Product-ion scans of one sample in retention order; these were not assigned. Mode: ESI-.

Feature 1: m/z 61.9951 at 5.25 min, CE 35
strong (>30%): 61.9871
medium (5-30%): 61.9951

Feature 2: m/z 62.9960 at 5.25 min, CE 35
strong (>30%): 62.9961

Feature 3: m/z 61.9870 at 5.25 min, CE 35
strong (>30%): 61.9871
medium (5-30%): 61.9952

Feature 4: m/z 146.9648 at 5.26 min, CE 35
strong (>30%): 61.9871

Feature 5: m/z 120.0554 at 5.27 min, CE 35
strong (>30%): 120.0556
medium (5-30%): 61.9871
weak (<5%): 79.0289 103.9190 64.0347

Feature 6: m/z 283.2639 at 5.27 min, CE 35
strong (>30%): 283.2641
weak (<5%): 221.1328

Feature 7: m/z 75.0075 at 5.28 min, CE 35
strong (>30%): 75.0075 59.9661
weak (<5%): 70.1063 73.2566 56.0150

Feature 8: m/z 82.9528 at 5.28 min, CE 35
strong (>30%): 82.9529
medium (5-30%): 66.9580

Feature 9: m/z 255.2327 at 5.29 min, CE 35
strong (>30%): 255.2328

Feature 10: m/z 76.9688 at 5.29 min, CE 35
strong (>30%): 76.9688
weak (<5%): 59.9660 59.9841

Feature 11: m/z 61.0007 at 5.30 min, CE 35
strong (>30%): 60.9918

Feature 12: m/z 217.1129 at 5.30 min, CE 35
strong (>30%): 145.0115 187.1084 198.1944 211.2492 71.9863 85.1033

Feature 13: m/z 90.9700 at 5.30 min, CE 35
strong (>30%): 90.9701 74.9895 50.0024
medium (5-30%): 59.9661 75.9610 64.0180 59.0126 57.9838
weak (<5%): 60.0926

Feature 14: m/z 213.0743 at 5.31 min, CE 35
strong (>30%): 213.0780
medium (5-30%): 64.9691 149.1156 63.9612 147.0999
weak (<5%): 142.0042 93.0527 141.0006 92.0494 136.0427 157.0153 156.0116 137.0465 65.9684 148.1122 146.0967 66.9648 134.0271

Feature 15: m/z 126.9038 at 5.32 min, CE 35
strong (>30%): 126.9039
weak (<5%): 85.0394 61.9769 89.9956 59.9289 54.0414

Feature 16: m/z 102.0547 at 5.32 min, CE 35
strong (>30%): 102.0548 61.9871 73.0283
medium (5-30%): 81.1120 71.9683 80.9563

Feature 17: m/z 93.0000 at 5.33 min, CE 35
strong (>30%): 93.0001
medium (5-30%): 74.9895
weak (<5%): 73.0102 76.9688 75.9609 65.0133 65.0384 59.9661 65.9974 60.0834

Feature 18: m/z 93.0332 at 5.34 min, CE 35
strong (>30%): 93.0333
medium (5-30%): 74.9896
weak (<5%): 73.0102 76.9688 65.0133 75.9609 59.9661 65.0385 65.9973 56.0413

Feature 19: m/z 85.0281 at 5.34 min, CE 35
strong (>30%): 85.0283 68.9550
medium (5-30%): 80.0031

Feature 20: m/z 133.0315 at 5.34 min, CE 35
strong (>30%): 93.0001 133.0315
medium (5-30%): 74.9895 106.0398 91.0288 65.0133 126.9644 70.9096 74.9434 50.9557 86.0708 56.9637 60.0187

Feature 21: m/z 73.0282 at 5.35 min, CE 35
strong (>30%): 73.0283
weak (<5%): 70.9266 64.6450 64.5909 55.9052 56.0444

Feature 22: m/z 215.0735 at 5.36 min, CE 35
strong (>30%): 215.0736
medium (5-30%): 66.9648 149.1155 65.9570 147.0998
weak (<5%): 143.9997 142.9964 144.0080 138.0386 93.0526 92.0493 159.0109 171.1016 139.0419 158.0078 171.0192 64.9689 153.0909 136.0231 93.0333 172.0033 94.0365

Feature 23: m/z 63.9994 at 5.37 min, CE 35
strong (>30%): 63.9914
medium (5-30%): 63.9994
weak (<5%): 63.9612

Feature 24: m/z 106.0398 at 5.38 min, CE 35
strong (>30%): 106.0399
medium (5-30%): 65.0133 64.0180 59.9953

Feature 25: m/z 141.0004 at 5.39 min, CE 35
strong (>30%): 63.9612 141.0004 74.9925 93.0331
medium (5-30%): 61.9581

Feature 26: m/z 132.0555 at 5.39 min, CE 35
strong (>30%): 132.0556 91.0289 67.0289 105.0446
medium (5-30%): 93.0001 65.0133 81.0446 77.0133 90.0934 80.1151 68.9609 54.0112 50.9073

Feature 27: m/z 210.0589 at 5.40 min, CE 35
strong (>30%): 61.9871 210.0589 141.0006 156.0116
medium (5-30%): 64.9690 63.9612
weak (<5%): 92.0494 183.0671

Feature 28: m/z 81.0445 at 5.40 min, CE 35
strong (>30%): 81.0446
medium (5-30%): 65.0133 64.0181
weak (<5%): 73.8822

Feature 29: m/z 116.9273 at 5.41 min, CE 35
strong (>30%): 116.9274
medium (5-30%): 99.9246
weak (<5%): 73.0283 90.0086

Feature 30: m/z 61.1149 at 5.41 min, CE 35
strong (>30%): 60.9919

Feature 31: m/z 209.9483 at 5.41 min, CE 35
strong (>30%): 61.9871 209.9485
medium (5-30%): 141.0005 156.0116 63.9612 64.9691
weak (<5%): 92.0493

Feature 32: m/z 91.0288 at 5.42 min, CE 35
strong (>30%): 91.0289 74.9895
medium (5-30%): 50.0024 75.9610 64.0180
weak (<5%): 59.9661 65.0133

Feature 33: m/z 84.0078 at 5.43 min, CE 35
strong (>30%): 57.0335 68.0745 77.9953

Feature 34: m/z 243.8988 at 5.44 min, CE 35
strong (>30%): 61.9871 243.8991
medium (5-30%): 197.9059
weak (<5%): 151.9127

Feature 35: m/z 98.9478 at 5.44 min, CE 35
strong (>30%): 98.9478
weak (<5%): 82.9529

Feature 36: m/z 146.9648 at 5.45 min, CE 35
strong (>30%): 61.9871

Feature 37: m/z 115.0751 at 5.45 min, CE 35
strong (>30%): 115.0753 71.0490
medium (5-30%): 97.9301 71.0126 73.0395 83.8820
weak (<5%): 97.0279 112.0497

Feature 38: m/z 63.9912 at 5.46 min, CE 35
strong (>30%): 63.9914
weak (<5%): 63.9613

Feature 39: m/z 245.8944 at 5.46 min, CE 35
strong (>30%): 61.9871
medium (5-30%): 245.8944 199.9013
weak (<5%): 63.9914

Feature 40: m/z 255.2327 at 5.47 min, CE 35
strong (>30%): 255.2328

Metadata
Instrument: Q Exactive
Sample: run type: blank; method: HILIC negative mode DDA
Data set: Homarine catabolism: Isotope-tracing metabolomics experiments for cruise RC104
